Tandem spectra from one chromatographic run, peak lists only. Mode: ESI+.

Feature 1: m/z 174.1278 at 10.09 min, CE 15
<mz>108.0835 117.0578 130.0670 132.0823 133.0625 133.0688 134.0741 156.0835 158.0961 159.0976 160.1087 174.1265</mz>
<intensity>370 370 814 389 999 389 349 444 389 259 777 333</intensity>

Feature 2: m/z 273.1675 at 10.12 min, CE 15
<mz>148.1122 192.0881 204.1383 227.1195 234.8413 273.1706</mz>
<intensity>423 302 171 191 201 999</intensity>

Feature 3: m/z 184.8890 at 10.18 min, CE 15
<mz>101.0211 106.1283 128.0635 145.0748 147.0920</mz>
<intensity>999 702 459 459 887</intensity>

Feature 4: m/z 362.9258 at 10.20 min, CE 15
<mz>183.1064 184.8873 229.1492 229.1933 255.0601 270.9610 282.2697 287.8192</mz>
<intensity>386 368 999 526 351 754 368 403</intensity>

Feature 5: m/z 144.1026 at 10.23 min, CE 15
<mz>104.9544 144.1022</mz>
<intensity>636 999</intensity>

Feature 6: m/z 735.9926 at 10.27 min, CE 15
<mz>122.9256 149.1337 174.9393 175.0512 179.1883 182.0580 184.8882 216.8377 242.9288 249.1196 258.9032 268.8470 352.7982 354.8081 368.3151 396.7861 396.8730 404.9208 413.0261 435.2725 436.8700 464.9389 483.3742 484.4013 491.8143 499.8932 507.7049 517.9870 533.8438 562.6721 577.6714 577.7659 589.6468 653.2833 658.3989 721.9738</mz>
<intensity>490 627 549 372 470 368 764 467 960 451 549 999 372 451 372 451 882 372 392 411 411 568 529 392 372 431 451 744 411 372 353 823 627 353 490 353</intensity>

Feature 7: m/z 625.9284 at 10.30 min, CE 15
<mz>103.9828 121.9270 132.8974 144.9186 150.9479 163.8055 167.8856 170.0054 171.9469 176.1307 208.8982 257.8891 268.2312 269.2793 271.1396 351.8606 354.9028 391.1980 406.4697 407.4666 421.9507 428.3426 474.5591 484.5641 486.9802 516.7729 527.4459 529.6768 562.2536 565.6530 566.8160 586.6096 596.5679 599.3252 602.3445 618.9675</mz>
<intensity>999 453 453 574 462 416 389 537 379 389 666 379 407 453 518 435 796 444 389 555 453 435 481 527 398 389 481 481 379 398 444 389 462 426 546 592</intensity>

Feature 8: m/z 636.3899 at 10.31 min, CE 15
<mz>122.9256 135.0027 161.0226 192.9213 279.9141 286.8058 334.1414 352.1053 355.2973 368.8257 371.6513 411.8588 450.7602 463.3317 468.4515 473.7359 479.3561 492.4254 522.5234 522.6586 552.5801 553.2640 560.7010 562.9274 564.4117 567.7914 574.8935 583.6301 600.9410 604.1947 605.1005 606.3864 607.4399 613.5400 636.3831 636.3943</mz>
<intensity>194 168 275 235 181 188 195 155 168 155 148 155 188 228 249 235 188 175 289 175 275 262 202 161 249 235 181 175 202 343 249 275 188 228 999 799</intensity>

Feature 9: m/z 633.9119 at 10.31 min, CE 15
<mz>118.9710 144.9264 158.9651 217.9937 226.9504 244.0202 248.9162 256.0525 277.7028 291.7389 300.8628 303.9565 304.1242 308.8667 325.2696 368.8618 371.0553 373.1981 387.1975 389.7520 410.3214 445.1982 452.8306 458.4345 461.2425 464.7579 497.1972 503.6575 515.0366 531.3148 574.4908 580.8381 602.3593 609.3773 616.4536 618.1466</mz>
<intensity>263 381 237 250 657 289 263 263 999 223 368 315 579 237 223 237 381 250 223 513 421 592 276 302 289 223 289 302 355 223 683 263 473 302 250 329</intensity>

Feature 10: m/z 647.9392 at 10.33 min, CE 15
<mz>128.9512 193.1046 201.1293 210.1637 226.9493 229.9313 236.7787 242.0448 242.8403 242.9195 242.9246 285.2720 285.8295 311.1596 327.6940 352.8366 378.7375 379.9014 380.7353 384.7877 385.7585 423.8759 434.3556 435.7902 462.3127 463.2580 476.6779 478.7322 505.7176 535.0240 536.7723 555.7529 565.1161 589.0869 611.5597 627.0136</mz>
<intensity>301 370 274 260 205 493 356 999 229 728 458 410 192 205 260 465 356 452 192 329 315 205 219 274 370 383 192 233 192 506 219 356 287 260 246 301</intensity>

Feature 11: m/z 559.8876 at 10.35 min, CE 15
<mz>113.0839 116.0817 117.1245 128.0466 135.1758 155.8441 178.1692 180.8098 213.9855 216.9248 220.0572 263.2799 295.0733 305.1472 332.8377 336.0039 337.1786 375.1988 376.9301 379.8147 399.0764 403.0321 406.7960 424.2736 426.2936 441.3331 443.7535 465.0165 466.8964 473.0750 499.5705 513.7258 515.9767 533.9102 537.2843 550.6445</mz>
<intensity>960 743 500 551 692 512 781 768 551 500 858 551 538 525 525 653 628 512 551 563 538 756 602 577 999 551 577 500 653 756 551 666 615 730 999 551</intensity>

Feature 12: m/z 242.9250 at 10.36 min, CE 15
<mz>145.1014 156.1366 159.0905 165.1302 167.2095 176.1355 185.1080 187.1205 234.2841</mz>
<intensity>895 586 607 999 517 826 861 930 964</intensity>

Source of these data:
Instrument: Waters SYNAPT G2-S
